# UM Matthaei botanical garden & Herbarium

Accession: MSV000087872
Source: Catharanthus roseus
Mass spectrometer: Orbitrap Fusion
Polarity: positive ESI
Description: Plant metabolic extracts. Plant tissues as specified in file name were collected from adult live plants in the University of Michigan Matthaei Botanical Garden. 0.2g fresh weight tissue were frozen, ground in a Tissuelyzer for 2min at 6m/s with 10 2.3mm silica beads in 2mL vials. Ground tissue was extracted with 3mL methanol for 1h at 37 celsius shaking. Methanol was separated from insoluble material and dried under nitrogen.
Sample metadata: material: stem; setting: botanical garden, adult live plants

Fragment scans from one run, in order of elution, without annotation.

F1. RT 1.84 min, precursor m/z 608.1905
266.0742 999
365.1046 470
134.0323 222
104.0707 43
335.4133 34
424.2385 22

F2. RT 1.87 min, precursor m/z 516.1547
174.0383 999
365.1050 829
335.4157 103
335.3805 48
144.9649 39
82.9002 34
67.9798 27

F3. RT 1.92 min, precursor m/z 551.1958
152.0565 999
268.1034 342
136.0615 187
284.0982 75
431.2613 32

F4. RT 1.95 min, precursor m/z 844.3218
596.2327 999
434.1802 468
165.0543 371
402.1537 278
582.2182 258
488.1903 241
420.1652 190
664.2583 146
562.2278 145
338.1607 130

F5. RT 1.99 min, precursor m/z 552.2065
320.1122 999
552.2008 963
320.1488 278
390.1955 112
288.0866 64
289.0963 55
390.1530 55
321.1200 39

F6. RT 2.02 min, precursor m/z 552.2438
320.1122 999
320.1488 278
390.1950 140
390.1517 62
288.0866 53
289.0937 53
288.1222 43
321.1194 37
358.1633 23
195.0881 22

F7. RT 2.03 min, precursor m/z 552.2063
320.1122 999
552.2133 992
320.1490 359
390.1937 162
288.0856 61
289.0952 56
288.1216 46
390.1518 42
321.1209 38
195.0887 32

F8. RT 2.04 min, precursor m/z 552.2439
320.1122 999
320.1489 383
390.1947 159
390.1515 64
289.0946 56
288.0861 51
288.1225 45
321.1191 33
321.1572 20

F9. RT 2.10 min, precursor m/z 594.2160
594.2171 999
362.1221 716
335.3969 113
335.3556 93
87.0444 53
276.0865 53
82.9130 47
491.0913 45
263.1682 40
129.0477 36

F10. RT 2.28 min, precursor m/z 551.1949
152.0565 999
268.1033 330
136.0616 202
284.0990 68
307.0483 23

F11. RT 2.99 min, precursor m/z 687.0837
352.9941 999
371.0050 555
335.3634 116
344.9686 103
326.9581 85
250.9640 67
379.0330 65
335.3239 60
362.9796 60
424.1383 53

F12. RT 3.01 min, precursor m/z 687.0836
352.9944 999
371.0052 562
344.9685 159
379.0307 122
335.4010 73
250.9628 51
335.3636 48
268.9739 35
351.9902 35
276.9997 34

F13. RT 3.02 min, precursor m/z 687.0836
352.9944 999
371.0043 598
344.9666 182
379.0318 119
335.4157 106
335.3771 88
326.9568 82
268.9742 79
424.1619 54
468.2733 49

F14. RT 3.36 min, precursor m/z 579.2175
188.0705 999
205.0965 521
335.3765 179
335.3372 108
553.4901 73
517.1616 64
541.1216 58

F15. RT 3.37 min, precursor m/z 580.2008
580.2004 999
348.1069 656
304.1166 164
331.1036 84
335.3526 60
348.1773 50
335.3914 47
418.1477 47
330.0953 43
418.2251 39

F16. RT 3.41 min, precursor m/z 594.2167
594.2173 999
362.1226 827
432.1628 106
276.0854 91
335.3683 65
362.0793 57
331.0990 56
335.4051 52
363.1312 47
82.9116 39

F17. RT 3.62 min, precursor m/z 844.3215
596.2326 999
434.1801 520
402.1541 294
582.2175 251
420.1646 198
252.1221 148
165.0544 144
488.1914 137
564.2068 102
456.1666 61

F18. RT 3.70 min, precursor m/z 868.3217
868.3196 999
636.2271 812
604.2029 409
474.1748 266
706.2691 241
372.1061 179
404.1350 113
442.1492 71
492.8289 69
203.0038 68

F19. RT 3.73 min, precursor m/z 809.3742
353.1850 999
457.1957 816
190.0860 346
336.1591 300
297.1602 108
135.1042 51
335.3690 41
670.5345 34
321.1572 34
298.1651 33

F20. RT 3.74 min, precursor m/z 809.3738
353.1854 999
457.1961 961
336.1585 470
190.0862 330
297.1594 134
353.2296 49
135.1041 42
191.0940 25
734.2488 24
219.9629 24

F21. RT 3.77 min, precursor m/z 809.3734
353.1850 999
457.1961 845
336.1582 413
190.0860 290
297.1596 119
135.1041 43
191.0941 35

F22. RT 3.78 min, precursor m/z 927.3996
471.2116 999
457.1961 200
439.1854 153
190.0858 63
339.1696 29
297.1586 26

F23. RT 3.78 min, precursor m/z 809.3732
353.1851 999
457.1960 974
336.1587 413
190.0859 304
297.1592 134
135.1039 48
191.0926 28
167.0932 25
234.1534 21
298.1674 21

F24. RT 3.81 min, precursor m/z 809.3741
457.1961 999
353.1850 948
336.1589 548
190.0862 308
297.1594 146
298.1671 65
135.1044 63
191.0942 53
556.0267 42
167.0941 39

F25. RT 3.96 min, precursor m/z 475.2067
475.2019 999
415.1853 402
206.0808 188
210.1119 71
383.1604 60
397.1731 50
337.1537 45
136.1111 36
355.1620 36
457.1897 32

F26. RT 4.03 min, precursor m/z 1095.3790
339.1696 999
303.0493 437
307.1437 139
166.0863 60
124.0756 55
279.1490 39
144.0807 27
184.0750 27
262.1215 24
174.0913 23

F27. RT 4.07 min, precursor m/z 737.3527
369.1801 999
337.1910 196
338.1940 192
352.1791 98
321.1655 95
320.1644 77
160.0753 70
307.1576 33
351.1715 25
670.5497 24

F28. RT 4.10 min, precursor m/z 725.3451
337.1904 999
353.1852 938
320.1639 357
336.1581 246
321.1586 207
353.2298 34
228.1022 24
258.9803 24
555.5322 22

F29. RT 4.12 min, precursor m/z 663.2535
663.2545 999
645.2447 182
425.1859 142
138.0910 114
120.0807 90
603.2458 82
411.1148 67
248.7335 67

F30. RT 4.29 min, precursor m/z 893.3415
177.0542 999
209.0803 949
219.1010 736
165.0543 522
137.0595 449
107.0493 376
139.0388 257
325.1423 235
195.0649 227
341.1372 187
